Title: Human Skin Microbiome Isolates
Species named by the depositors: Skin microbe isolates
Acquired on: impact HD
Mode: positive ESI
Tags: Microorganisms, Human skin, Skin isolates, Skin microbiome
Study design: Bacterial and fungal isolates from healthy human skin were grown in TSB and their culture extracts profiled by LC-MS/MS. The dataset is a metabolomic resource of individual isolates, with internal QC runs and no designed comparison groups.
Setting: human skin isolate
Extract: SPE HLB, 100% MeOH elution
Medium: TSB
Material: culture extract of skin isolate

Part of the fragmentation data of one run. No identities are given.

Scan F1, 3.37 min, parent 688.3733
169.112 : 100%
437.198 : 80%
338.125 : 60%
409.202 : 53%
197.110 : 25%
116.044 : 24%
438.202 : 21%
550.286 : 17%
568.332 : 16%
410.206 : 15%
573.314 : 14%
339.128 : 13%
170.116 : 12%
70.032 : 11%
568.836 : 10%
310.202 : 9%
263.125 : 8%
683.402 : 8%

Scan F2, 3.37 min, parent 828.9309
341.173 : 100%
244.115 : 26%
673.339 : 23%
434.198 : 21%
342.175 : 20%
226.103 : 16%
526.268 : 11%
644.340 : 10%
645.344 : 10%
674.341 : 10%
531.253 : 9%
406.202 : 7%
323.161 : 7%
395.221 : 7%
436.251 : 7%
616.345 : 6%
488.247 : 5%
115.060 : 5%

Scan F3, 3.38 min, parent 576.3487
404.720 : 100%
405.221 : 62%
574.357 : 57%
231.154 : 55%
86.066 : 43%
390.722 : 42%
461.265 : 41%
183.129 : 36%
447.266 : 30%
211.126 : 24%
391.224 : 24%
447.768 : 21%
70.032 : 18%
461.766 : 18%
155.059 : 18%
342.193 : 16%
405.723 : 15%
410.245 : 14%

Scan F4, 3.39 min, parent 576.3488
404.720 : 100%
405.221 : 59%
231.154 : 57%
390.722 : 50%
574.356 : 48%
461.265 : 40%
183.129 : 40%
86.066 : 37%
391.224 : 30%
447.267 : 27%
211.126 : 26%
447.768 : 22%
342.194 : 21%
405.723 : 20%
461.766 : 20%
70.032 : 19%
155.059 : 18%
410.245 : 15%

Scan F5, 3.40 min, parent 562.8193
245.099 : 100%
199.125 : 46%
171.128 : 45%
342.172 : 31%
455.261 : 28%
120.054 : 16%
246.102 : 16%
472.288 : 15%
427.264 : 14%
344.172 : 14%
227.086 : 13%
70.031 : 13%
199.089 : 11%
456.264 : 11%
217.117 : 11%
486.267 : 9%
555.329 : 9%
358.204 : 9%

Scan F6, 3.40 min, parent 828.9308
341.173 : 100%
244.114 : 27%
673.339 : 23%
434.198 : 20%
342.175 : 19%
226.102 : 17%
526.267 : 12%
645.345 : 11%
644.341 : 11%
674.343 : 10%
531.254 : 8%
436.249 : 7%
395.222 : 7%
323.161 : 7%
406.202 : 7%
488.248 : 6%
616.345 : 6%
435.200 : 5%

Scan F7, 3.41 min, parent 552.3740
229.138 : 100%
211.127 : 51%
183.129 : 45%
70.032 : 15%
230.142 : 15%
324.218 : 9%
212.129 : 8%
86.065 : 7%
552.373 : 7%
184.133 : 6%
342.229 : 5%
306.206 : 4%
244.115 : 3%
126.029 : 3%
439.285 : 2%
98.031 : 2%
325.220 : 2%
341.172 : 2%

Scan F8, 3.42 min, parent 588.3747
245.113 : 100%
217.116 : 70%
211.126 : 61%
183.129 : 60%
358.204 : 52%
120.054 : 30%
86.065 : 23%
246.116 : 21%
324.218 : 20%
231.154 : 20%
588.374 : 20%
471.292 : 18%
70.032 : 15%
199.162 : 15%
359.207 : 15%
441.301 : 13%
443.298 : 12%
218.119 : 12%

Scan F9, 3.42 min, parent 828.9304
341.173 : 100%
673.339 : 25%
244.114 : 24%
434.198 : 20%
342.176 : 20%
226.102 : 16%
526.267 : 11%
644.341 : 11%
645.344 : 10%
674.342 : 10%
531.255 : 8%
436.250 : 7%
323.161 : 7%
395.222 : 7%
406.202 : 7%
616.345 : 6%
245.115 : 5%
435.201 : 5%

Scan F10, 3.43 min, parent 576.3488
404.720 : 100%
405.221 : 67%
86.065 : 64%
231.154 : 54%
229.138 : 52%
390.722 : 49%
183.129 : 49%
447.266 : 45%
211.126 : 40%
70.032 : 35%
461.266 : 33%
263.124 : 31%
342.193 : 27%
155.058 : 27%
120.054 : 26%
391.222 : 25%
461.765 : 22%
360.182 : 19%

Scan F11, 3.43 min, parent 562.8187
245.099 : 100%
199.125 : 68%
120.054 : 66%
342.171 : 40%
171.128 : 36%
263.123 : 36%
70.032 : 32%
229.139 : 31%
246.103 : 27%
455.262 : 27%
136.050 : 26%
129.077 : 24%
183.129 : 24%
169.112 : 22%
217.117 : 22%
244.115 : 21%
86.066 : 20%
209.076 : 20%

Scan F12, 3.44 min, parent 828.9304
341.173 : 100%
244.114 : 26%
673.339 : 22%
434.198 : 20%
342.176 : 20%
226.102 : 18%
526.267 : 12%
645.344 : 10%
644.340 : 10%
674.343 : 9%
531.254 : 8%
406.202 : 8%
323.161 : 7%
395.222 : 7%
436.250 : 7%
616.345 : 6%
488.247 : 6%
115.060 : 5%

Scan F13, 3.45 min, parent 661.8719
245.098 : 100%
583.323 : 20%
496.309 : 19%
397.238 : 18%
246.102 : 13%
298.165 : 12%
455.261 : 9%
342.173 : 9%
584.327 : 8%
296.186 : 6%
497.312 : 6%
70.032 : 5%
86.065 : 5%
360.184 : 5%
355.153 : 4%
197.110 : 4%
398.241 : 4%
472.287 : 4%

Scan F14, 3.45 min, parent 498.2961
199.125 : 100%
171.128 : 94%
342.172 : 92%
116.044 : 90%
455.261 : 61%
120.054 : 53%
427.265 : 39%
245.113 : 37%
227.086 : 36%
217.117 : 35%
226.103 : 29%
86.066 : 26%
343.176 : 25%
195.094 : 23%
70.032 : 21%
197.110 : 21%
472.288 : 20%
456.265 : 19%

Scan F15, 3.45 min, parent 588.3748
263.125 : 100%
211.127 : 53%
183.129 : 40%
264.128 : 15%
245.113 : 12%
324.217 : 11%
70.032 : 10%
586.359 : 9%
217.117 : 9%
86.065 : 7%
212.129 : 7%
120.054 : 7%
358.203 : 6%
376.215 : 6%
306.206 : 5%
184.132 : 5%
473.271 : 4%
588.372 : 3%

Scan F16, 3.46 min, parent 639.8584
245.098 : 100%
254.136 : 28%
155.059 : 28%
325.213 : 23%
353.209 : 21%
583.324 : 21%
120.054 : 19%
263.126 : 16%
70.032 : 15%
226.138 : 15%
246.101 : 14%
452.281 : 14%
455.262 : 14%
229.139 : 13%
424.285 : 13%
86.066 : 12%
342.174 : 11%
584.324 : 11%

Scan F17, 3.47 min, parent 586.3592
263.125 : 100%
211.127 : 50%
183.129 : 38%
264.128 : 18%
70.032 : 13%
324.217 : 10%
586.359 : 9%
86.065 : 8%
212.130 : 7%
245.113 : 5%
376.216 : 5%
184.133 : 5%
217.117 : 4%
120.054 : 4%
306.206 : 4%
473.273 : 3%
126.029 : 2%
325.220 : 2%

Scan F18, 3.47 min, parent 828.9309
341.173 : 100%
244.114 : 24%
673.339 : 23%
434.198 : 21%
342.175 : 20%
226.102 : 17%
526.267 : 12%
644.340 : 10%
674.342 : 9%
645.344 : 9%
531.253 : 8%
395.222 : 8%
406.202 : 7%
323.162 : 7%
436.251 : 6%
616.346 : 6%
488.248 : 6%
245.115 : 5%

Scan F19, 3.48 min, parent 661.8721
245.099 : 100%
360.183 : 23%
229.139 : 20%
583.323 : 19%
263.125 : 19%
496.308 : 18%
397.238 : 18%
86.066 : 14%
120.054 : 13%
246.101 : 13%
70.032 : 12%
455.259 : 11%
183.129 : 11%
298.166 : 11%
189.068 : 11%
584.325 : 9%
217.117 : 9%
197.110 : 9%

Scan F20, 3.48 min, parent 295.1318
120.054 : 100%
222.110 : 16%
130.040 : 15%
113.007 : 14%
103.025 : 11%
121.057 : 9%
131.048 : 4%
91.024 : 4%
148.053 : 4%
85.008 : 3%
205.084 : 3%
267.136 : 2%
105.042 : 2%
104.029 : 2%
118.039 : 2%
158.037 : 2%
70.032 : 1%
93.041 : 1%

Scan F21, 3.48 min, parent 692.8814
166.032 : 100%
199.125 : 94%
505.229 : 72%
360.183 : 68%
583.322 : 63%
263.126 : 61%
279.124 : 57%
171.128 : 57%
227.086 : 45%
245.101 : 42%
86.065 : 38%
229.138 : 38%
584.326 : 35%
455.260 : 35%
120.054 : 32%
70.032 : 29%
342.171 : 27%
136.051 : 21%

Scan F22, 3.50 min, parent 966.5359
360.183 : 100%
361.186 : 22%
508.273 : 21%
409.202 : 17%
263.125 : 16%
607.344 : 9%
509.277 : 6%
381.206 : 6%
480.278 : 5%
410.205 : 4%
459.255 : 3%
608.347 : 3%
362.188 : 3%
169.113 : 3%
264.129 : 2%
310.129 : 2%
197.110 : 2%
296.185 : 2%

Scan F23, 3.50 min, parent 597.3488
496.309 : 100%
397.237 : 83%
116.044 : 82%
342.171 : 62%
227.087 : 61%
226.102 : 53%
298.165 : 50%
455.261 : 45%
583.323 : 39%
497.312 : 36%
86.065 : 35%
297.175 : 34%
242.134 : 29%
296.185 : 28%
197.109 : 28%
593.366 : 26%
120.054 : 23%
427.265 : 23%

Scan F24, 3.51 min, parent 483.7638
263.125 : 100%
360.183 : 81%
169.112 : 59%
395.258 : 59%
296.185 : 57%
197.110 : 52%
409.201 : 39%
381.206 : 26%
70.032 : 25%
361.186 : 23%
310.128 : 20%
264.127 : 19%
140.046 : 17%
393.243 : 17%
292.117 : 15%
297.189 : 13%
396.261 : 13%
410.206 : 12%

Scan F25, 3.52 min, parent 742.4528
211.127 : 100%
441.302 : 82%
183.129 : 81%
155.059 : 50%
324.218 : 42%
742.452 : 35%
231.154 : 33%
625.371 : 30%
399.196 : 29%
512.284 : 28%
284.127 : 26%
484.289 : 26%
442.305 : 24%
302.138 : 24%
127.061 : 21%
597.375 : 17%
371.201 : 16%
626.374 : 14%

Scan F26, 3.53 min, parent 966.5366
360.183 : 100%
361.186 : 22%
508.273 : 21%
409.202 : 16%
263.125 : 16%
607.344 : 8%
509.276 : 6%
381.206 : 5%
480.278 : 5%
459.256 : 3%
410.205 : 3%
362.189 : 3%
608.346 : 3%
169.113 : 3%
264.128 : 2%
310.129 : 2%
197.110 : 2%
296.185 : 1%

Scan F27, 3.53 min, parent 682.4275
231.154 : 100%
229.138 : 90%
211.127 : 85%
510.800 : 78%
441.302 : 77%
185.145 : 76%
183.129 : 63%
86.066 : 54%
511.301 : 49%
567.343 : 45%
213.142 : 44%
324.218 : 43%
567.846 : 36%
245.113 : 33%
461.265 : 31%
404.720 : 29%
568.346 : 27%
462.271 : 24%

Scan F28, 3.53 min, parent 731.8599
263.125 : 100%
226.139 : 22%
264.128 : 17%
217.117 : 16%
714.384 : 15%
166.064 : 9%
340.123 : 9%
70.032 : 8%
715.386 : 7%
209.074 : 5%
459.201 : 4%
326.161 : 4%
245.113 : 4%
585.337 : 4%
487.197 : 4%
389.209 : 4%
120.054 : 4%
129.077 : 3%

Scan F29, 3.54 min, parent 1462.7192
1462.718 : 100%
226.139 : 44%
875.416 : 29%
876.420 : 14%
360.184 : 12%
714.384 : 10%
1200.586 : 9%
751.368 : 7%
470.272 : 6%
588.302 : 6%
976.521 : 6%
877.423 : 5%
389.211 : 5%
227.142 : 5%
487.197 : 5%
1201.588 : 5%
847.420 : 5%
712.352 : 4%

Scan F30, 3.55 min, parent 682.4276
231.154 : 100%
185.145 : 95%
229.138 : 87%
510.800 : 77%
86.065 : 66%
211.126 : 60%
183.129 : 59%
511.302 : 52%
213.142 : 50%
441.302 : 46%
567.341 : 45%
567.844 : 35%
461.265 : 33%
462.272 : 30%
404.720 : 27%
324.217 : 27%
70.032 : 25%
624.388 : 23%

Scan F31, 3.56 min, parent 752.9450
360.183 : 100%
263.125 : 34%
361.186 : 26%
751.437 : 6%
264.129 : 6%
362.189 : 4%
638.351 : 4%
211.127 : 3%
459.256 : 3%
429.266 : 3%
195.094 : 3%
308.186 : 2%
197.110 : 2%
183.130 : 2%
537.303 : 2%
70.032 : 2%
126.029 : 2%
650.387 : 2%

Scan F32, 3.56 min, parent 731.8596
169.112 : 100%
197.110 : 78%
263.125 : 66%
615.870 : 44%
559.328 : 37%
231.154 : 29%
159.070 : 26%
616.372 : 26%
510.800 : 25%
672.414 : 22%
310.202 : 21%
560.324 : 20%
413.248 : 20%
211.126 : 19%
559.831 : 18%
70.032 : 18%
86.066 : 18%
441.302 : 16%

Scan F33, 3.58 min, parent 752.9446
360.183 : 100%
263.125 : 32%
361.186 : 25%
751.437 : 6%
264.128 : 5%
638.352 : 4%
362.189 : 3%
459.256 : 3%
211.126 : 3%
195.094 : 3%
183.129 : 2%
308.186 : 2%
197.110 : 2%
537.301 : 2%
70.032 : 2%
126.029 : 2%
650.388 : 2%
409.237 : 2%

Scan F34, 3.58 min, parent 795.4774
795.477 : 100%
231.154 : 69%
441.302 : 54%
280.153 : 52%
211.126 : 41%
393.242 : 40%
326.160 : 38%
86.066 : 33%
183.129 : 32%
439.250 : 30%
199.090 : 29%
680.393 : 28%
227.086 : 26%
324.218 : 25%
209.075 : 25%
680.896 : 25%
478.263 : 25%
308.149 : 24%

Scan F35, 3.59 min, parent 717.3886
245.098 : 100%
409.202 : 60%
583.323 : 55%
508.274 : 51%
381.206 : 27%
584.326 : 22%
169.112 : 22%
455.261 : 17%
310.129 : 17%
509.276 : 17%
607.344 : 15%
480.278 : 15%
410.204 : 15%
246.101 : 14%
342.172 : 14%
682.394 : 8%
472.287 : 8%
608.347 : 7%

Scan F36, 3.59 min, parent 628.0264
136.051 : 100%
292.117 : 92%
231.154 : 56%
181.077 : 55%
86.065 : 51%
169.112 : 41%
421.165 : 41%
229.138 : 31%
70.032 : 22%
197.109 : 22%
183.129 : 21%
275.090 : 20%
293.120 : 17%
258.094 : 16%
211.127 : 15%
118.059 : 14%
137.055 : 13%
422.168 : 12%

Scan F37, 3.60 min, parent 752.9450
360.183 : 100%
263.125 : 36%
361.186 : 25%
264.129 : 6%
751.438 : 6%
638.351 : 4%
362.189 : 4%
211.127 : 3%
459.255 : 3%
308.185 : 3%
195.094 : 2%
197.109 : 2%
537.301 : 2%
70.032 : 2%
183.129 : 2%
650.387 : 2%
126.029 : 2%
733.428 : 2%

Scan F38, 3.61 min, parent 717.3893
245.098 : 100%
409.202 : 53%
508.273 : 49%
583.323 : 44%
381.206 : 28%
169.112 : 22%
189.067 : 20%
584.323 : 19%
455.261 : 18%
310.129 : 16%
509.277 : 15%
246.101 : 14%
342.172 : 14%
480.277 : 14%
410.205 : 13%
607.344 : 13%
70.032 : 8%
382.209 : 7%

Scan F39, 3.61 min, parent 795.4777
795.478 : 100%
231.155 : 96%
189.067 : 87%
86.065 : 76%
211.127 : 73%
441.302 : 65%
280.153 : 59%
183.129 : 57%
263.126 : 44%
326.161 : 44%
439.248 : 40%
199.089 : 39%
209.075 : 38%
227.086 : 38%
393.241 : 37%
360.186 : 34%
680.395 : 31%
324.217 : 30%

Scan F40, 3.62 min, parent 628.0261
136.051 : 100%
292.117 : 85%
86.065 : 54%
229.138 : 50%
231.154 : 49%
181.078 : 45%
169.112 : 42%
421.166 : 40%
183.128 : 35%
263.125 : 34%
70.032 : 31%
197.111 : 29%
120.055 : 21%
211.127 : 17%
275.088 : 15%
422.166 : 15%
171.056 : 15%
129.076 : 15%

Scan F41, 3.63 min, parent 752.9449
360.183 : 100%
263.125 : 36%
361.186 : 25%
264.129 : 6%
751.437 : 5%
638.352 : 4%
362.189 : 4%
211.127 : 3%
459.255 : 3%
308.186 : 3%
195.094 : 3%
70.032 : 3%
126.029 : 2%
197.110 : 2%
409.238 : 2%
183.130 : 2%
537.301 : 2%
650.389 : 2%

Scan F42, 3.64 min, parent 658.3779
245.098 : 100%
583.323 : 42%
342.172 : 23%
455.261 : 20%
584.326 : 15%
246.102 : 14%
120.054 : 13%
472.289 : 11%
70.032 : 11%
427.264 : 10%
169.112 : 10%
211.127 : 9%
638.352 : 9%
197.110 : 8%
217.116 : 8%
183.129 : 8%
486.267 : 8%
456.263 : 7%

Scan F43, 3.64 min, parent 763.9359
360.183 : 100%
707.392 : 40%
707.894 : 39%
263.125 : 35%
183.129 : 24%
361.187 : 23%
708.395 : 23%
211.127 : 22%
189.067 : 20%
763.935 : 19%
70.032 : 9%
86.065 : 8%
708.895 : 8%
382.168 : 7%
188.083 : 6%
308.187 : 6%
264.128 : 6%
120.055 : 5%

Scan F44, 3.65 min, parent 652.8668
409.202 : 100%
508.273 : 72%
583.323 : 70%
169.113 : 63%
381.206 : 60%
455.261 : 51%
342.172 : 49%
116.044 : 46%
310.129 : 45%
584.326 : 27%
410.205 : 27%
227.086 : 24%
509.276 : 24%
226.102 : 23%
245.108 : 22%
480.277 : 22%
427.265 : 20%
607.343 : 20%

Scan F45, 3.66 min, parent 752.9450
360.183 : 100%
263.125 : 35%
361.186 : 25%
264.129 : 6%
751.437 : 5%
638.353 : 4%
362.189 : 4%
211.127 : 3%
459.257 : 3%
195.094 : 3%
70.032 : 2%
197.109 : 2%
183.130 : 2%
308.186 : 2%
126.029 : 2%
639.353 : 2%
537.302 : 2%
189.068 : 2%

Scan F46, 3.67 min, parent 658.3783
245.099 : 100%
583.322 : 34%
342.173 : 24%
455.261 : 18%
584.325 : 17%
246.102 : 14%
120.054 : 13%
211.127 : 13%
70.032 : 11%
472.288 : 10%
427.266 : 10%
217.117 : 9%
638.351 : 8%
486.270 : 7%
169.111 : 7%
86.065 : 7%
197.110 : 7%
183.130 : 7%

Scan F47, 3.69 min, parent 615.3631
342.172 : 100%
116.044 : 93%
583.323 : 75%
455.261 : 70%
120.055 : 55%
227.085 : 46%
70.032 : 45%
211.128 : 45%
245.114 : 42%
584.325 : 37%
427.266 : 36%
226.102 : 35%
86.066 : 35%
169.112 : 34%
197.110 : 33%
217.117 : 32%
472.288 : 30%
195.094 : 28%

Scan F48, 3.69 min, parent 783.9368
227.086 : 100%
489.234 : 61%
496.310 : 58%
583.323 : 46%
340.178 : 40%
263.128 : 40%
360.183 : 30%
397.237 : 30%
199.089 : 29%
86.065 : 22%
584.326 : 21%
455.261 : 20%
490.239 : 20%
298.166 : 18%
782.397 : 18%
336.145 : 18%
441.302 : 17%
342.173 : 14%

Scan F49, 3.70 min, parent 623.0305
540.004 : 100%
623.032 : 95%
477.985 : 35%
558.015 : 32%
475.990 : 22%
393.964 : 20%
455.983 : 18%
413.971 : 14%
415.967 : 13%
331.943 : 11%
541.007 : 8%
351.950 : 8%
289.932 : 6%
457.980 : 5%
353.949 : 5%
333.941 : 4%
290.914 : 4%
329.948 : 4%

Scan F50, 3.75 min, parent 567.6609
169.112 : 100%
338.125 : 44%
437.197 : 39%
231.154 : 32%
197.110 : 30%
409.202 : 30%
86.066 : 26%
70.032 : 20%
510.799 : 19%
183.129 : 18%
118.060 : 17%
511.302 : 13%
404.720 : 12%
438.202 : 12%
170.116 : 11%
211.127 : 11%
241.067 : 11%
496.803 : 11%

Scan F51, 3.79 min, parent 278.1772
191.066 : 100%
218.092 : 68%
233.116 : 64%
117.043 : 61%
105.042 : 55%
205.082 : 50%
91.024 : 48%
155.063 : 40%
179.065 : 35%
204.075 : 33%
203.067 : 32%
178.058 : 30%
278.177 : 28%
192.071 : 23%
129.044 : 23%
193.081 : 17%
115.027 : 16%
217.084 : 13%

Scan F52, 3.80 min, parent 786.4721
231.154 : 100%
441.302 : 63%
183.130 : 57%
211.127 : 51%
86.066 : 42%
478.262 : 41%
393.242 : 41%
421.238 : 30%
566.319 : 26%
324.218 : 25%
280.152 : 25%
566.819 : 22%
614.844 : 22%
70.032 : 20%
552.318 : 19%
232.157 : 18%
189.068 : 16%
615.346 : 16%

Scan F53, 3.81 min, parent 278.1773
191.066 : 100%
233.116 : 71%
218.092 : 67%
117.043 : 62%
205.083 : 56%
105.042 : 55%
91.024 : 44%
155.063 : 39%
179.065 : 37%
204.074 : 33%
203.067 : 32%
278.177 : 32%
178.057 : 28%
192.072 : 25%
129.045 : 24%
193.081 : 15%
115.028 : 14%
217.083 : 12%

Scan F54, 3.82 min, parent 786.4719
231.155 : 100%
189.067 : 76%
86.066 : 72%
183.130 : 64%
211.126 : 59%
441.303 : 52%
478.263 : 50%
280.151 : 41%
120.054 : 37%
70.032 : 36%
393.244 : 34%
360.184 : 33%
263.125 : 32%
421.242 : 30%
229.137 : 27%
566.819 : 26%
324.219 : 25%
615.346 : 25%

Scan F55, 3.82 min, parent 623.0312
540.004 : 100%
623.032 : 91%
477.985 : 38%
558.015 : 34%
393.963 : 24%
475.989 : 24%
455.983 : 19%
413.970 : 16%
415.966 : 14%
331.944 : 12%
541.006 : 10%
351.951 : 10%
189.068 : 8%
457.979 : 7%
289.931 : 6%
290.915 : 6%
269.923 : 5%
373.956 : 5%

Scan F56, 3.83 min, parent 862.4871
862.485 : 100%
858.928 : 74%
859.429 : 60%
859.933 : 26%
409.202 : 15%
858.424 : 14%
860.428 : 12%
169.112 : 10%
508.274 : 9%
437.198 : 8%
727.858 : 7%
182.098 : 7%
86.066 : 7%
231.154 : 7%
860.926 : 7%
310.128 : 6%
211.126 : 5%
728.363 : 5%

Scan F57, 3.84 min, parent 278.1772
191.066 : 100%
218.092 : 73%
233.116 : 73%
117.043 : 72%
105.041 : 58%
91.024 : 57%
205.083 : 55%
179.064 : 37%
204.074 : 37%
155.063 : 36%
203.067 : 32%
178.057 : 28%
278.178 : 28%
192.071 : 26%
129.044 : 26%
217.083 : 18%
193.081 : 18%
115.027 : 14%

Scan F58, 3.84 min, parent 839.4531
508.274 : 100%
409.202 : 85%
583.322 : 46%
607.343 : 35%
381.206 : 31%
509.277 : 31%
489.235 : 29%
227.086 : 24%
169.112 : 21%
584.323 : 21%
480.279 : 20%
410.205 : 20%
310.129 : 18%
608.348 : 15%
263.128 : 15%
455.260 : 14%
340.178 : 12%
809.420 : 10%

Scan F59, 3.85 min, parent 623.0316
540.004 : 100%
623.032 : 86%
477.985 : 37%
558.015 : 34%
475.990 : 23%
393.964 : 23%
455.983 : 20%
413.971 : 14%
415.966 : 14%
331.944 : 12%
189.067 : 9%
541.006 : 9%
351.951 : 9%
289.931 : 7%
457.980 : 6%
269.924 : 5%
373.956 : 5%
353.946 : 5%

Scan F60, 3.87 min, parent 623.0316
540.003 : 100%
623.031 : 85%
477.985 : 39%
558.015 : 32%
475.990 : 24%
393.964 : 23%
455.983 : 19%
413.971 : 16%
415.965 : 14%
331.944 : 12%
189.067 : 11%
541.007 : 10%
351.951 : 9%
289.931 : 8%
457.979 : 6%
353.948 : 5%
269.925 : 5%
287.935 : 5%

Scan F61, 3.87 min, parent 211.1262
154.051 : 100%
211.127 : 72%
70.032 : 71%
138.103 : 62%
114.064 : 38%
98.031 : 36%
155.133 : 31%
183.128 : 29%
86.065 : 21%
194.095 : 14%
153.041 : 13%
166.101 : 12%
185.049 : 11%
167.038 : 8%
72.011 : 7%
155.057 : 7%
139.107 : 6%
127.061 : 6%

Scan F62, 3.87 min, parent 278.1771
191.066 : 100%
205.083 : 74%
233.116 : 66%
218.090 : 63%
105.042 : 49%
117.043 : 47%
91.024 : 41%
155.064 : 39%
204.074 : 34%
203.066 : 34%
178.057 : 33%
251.068 : 33%
179.064 : 26%
129.045 : 24%
278.176 : 23%
205.059 : 22%
192.072 : 21%
115.028 : 16%

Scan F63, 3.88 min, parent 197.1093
154.051 : 100%
98.031 : 74%
124.086 : 61%
70.032 : 52%
169.112 : 42%
197.109 : 33%
72.047 : 27%
153.045 : 25%
98.947 : 15%
124.990 : 14%
155.058 : 13%
141.115 : 11%
100.049 : 10%
195.096 : 8%
127.060 : 8%
112.002 : 7%
170.115 : 6%
122.054 : 6%

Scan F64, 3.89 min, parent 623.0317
540.003 : 100%
623.031 : 84%
477.985 : 40%
558.015 : 33%
393.963 : 27%
475.989 : 25%
455.983 : 21%
413.971 : 16%
331.944 : 14%
415.966 : 14%
351.951 : 10%
541.006 : 9%
289.932 : 8%
457.979 : 7%
189.067 : 6%
125.966 : 5%
353.947 : 5%
269.923 : 5%

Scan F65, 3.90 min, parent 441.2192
441.219 : 100%
275.077 : 9%
70.032 : 6%
423.210 : 6%
259.079 : 5%
182.097 : 5%
229.138 : 5%
120.054 : 4%
116.043 : 4%
136.051 : 4%
210.096 : 4%
110.043 : 3%
129.077 : 3%
158.976 : 3%
424.213 : 3%
277.100 : 3%
329.159 : 2%
165.031 : 2%

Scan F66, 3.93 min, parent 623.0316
540.004 : 100%
623.032 : 94%
477.985 : 39%
558.014 : 35%
393.963 : 23%
475.990 : 22%
455.982 : 20%
413.971 : 16%
415.966 : 15%
331.943 : 13%
541.005 : 9%
351.951 : 8%
289.931 : 6%
189.067 : 5%
457.980 : 5%
269.924 : 5%
353.949 : 5%
373.956 : 5%

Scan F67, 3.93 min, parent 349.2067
98.946 : 100%
158.973 : 52%
234.995 : 44%
155.063 : 41%
216.985 : 37%
129.044 : 37%
176.986 : 33%
167.064 : 26%
116.959 : 25%
143.062 : 25%
117.044 : 24%
198.974 : 24%
181.082 : 22%
141.046 : 21%
131.059 : 19%
128.036 : 18%
195.098 : 16%
105.041 : 16%

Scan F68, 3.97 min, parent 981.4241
981.424 : 100%
915.864 : 79%
916.367 : 63%
972.408 : 59%
340.086 : 53%
958.410 : 50%
916.869 : 50%
972.910 : 47%
902.371 : 45%
86.065 : 41%
901.866 : 40%
958.912 : 36%
973.407 : 34%
902.875 : 30%
425.209 : 28%
959.409 : 28%
917.366 : 27%
657.238 : 26%

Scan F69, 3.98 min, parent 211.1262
154.051 : 100%
211.127 : 86%
138.103 : 63%
98.031 : 62%
70.032 : 42%
183.128 : 34%
86.065 : 31%
114.064 : 26%
155.133 : 15%
112.000 : 15%
72.011 : 12%
155.055 : 10%
127.063 : 10%
193.058 : 9%
194.095 : 9%
110.033 : 9%
209.113 : 8%
99.036 : 7%

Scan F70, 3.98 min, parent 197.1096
154.051 : 100%
124.086 : 57%
70.032 : 50%
197.107 : 48%
98.031 : 44%
169.112 : 30%
153.041 : 22%
100.046 : 16%
141.113 : 16%
98.946 : 13%
72.048 : 12%
195.096 : 9%
137.048 : 6%
180.080 : 6%
155.055 : 6%
125.090 : 5%
132.932 : 5%
149.082 : 5%

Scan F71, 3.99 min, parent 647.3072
213.146 : 100%
367.217 : 59%
131.060 : 23%
171.096 : 23%
120.055 : 22%
157.078 : 21%
349.207 : 21%
143.061 : 19%
255.159 : 19%
129.043 : 19%
214.148 : 19%
368.222 : 18%
129.077 : 16%
169.079 : 16%
181.081 : 15%
182.098 : 15%
133.076 : 14%
121.075 : 14%

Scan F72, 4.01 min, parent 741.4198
283.095 : 100%
380.153 : 93%
255.099 : 54%
381.156 : 25%
284.099 : 20%
493.240 : 20%
530.234 : 14%
256.102 : 10%
465.245 : 10%
227.101 : 9%
530.736 : 8%
494.241 : 8%
231.154 : 5%
466.248 : 5%
622.030 : 4%
183.129 : 4%
86.065 : 4%
211.127 : 3%

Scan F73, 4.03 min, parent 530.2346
530.234 : 100%
521.229 : 27%
521.728 : 21%
508.222 : 12%
522.228 : 10%
512.721 : 8%
515.229 : 7%
512.224 : 7%
499.215 : 7%
508.723 : 6%
516.236 : 6%
499.714 : 5%
515.729 : 4%
513.220 : 4%
451.715 : 4%
506.224 : 4%
423.206 : 3%
490.705 : 3%

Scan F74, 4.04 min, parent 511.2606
184.186 : 100%
136.051 : 89%
209.172 : 18%
185.190 : 16%
233.076 : 16%
278.101 : 15%
189.067 : 13%
217.065 : 13%
250.104 : 13%
171.055 : 12%
137.054 : 11%
327.255 : 11%
340.249 : 11%
199.053 : 10%
102.026 : 9%
84.013 : 9%
157.038 : 9%
285.241 : 9%
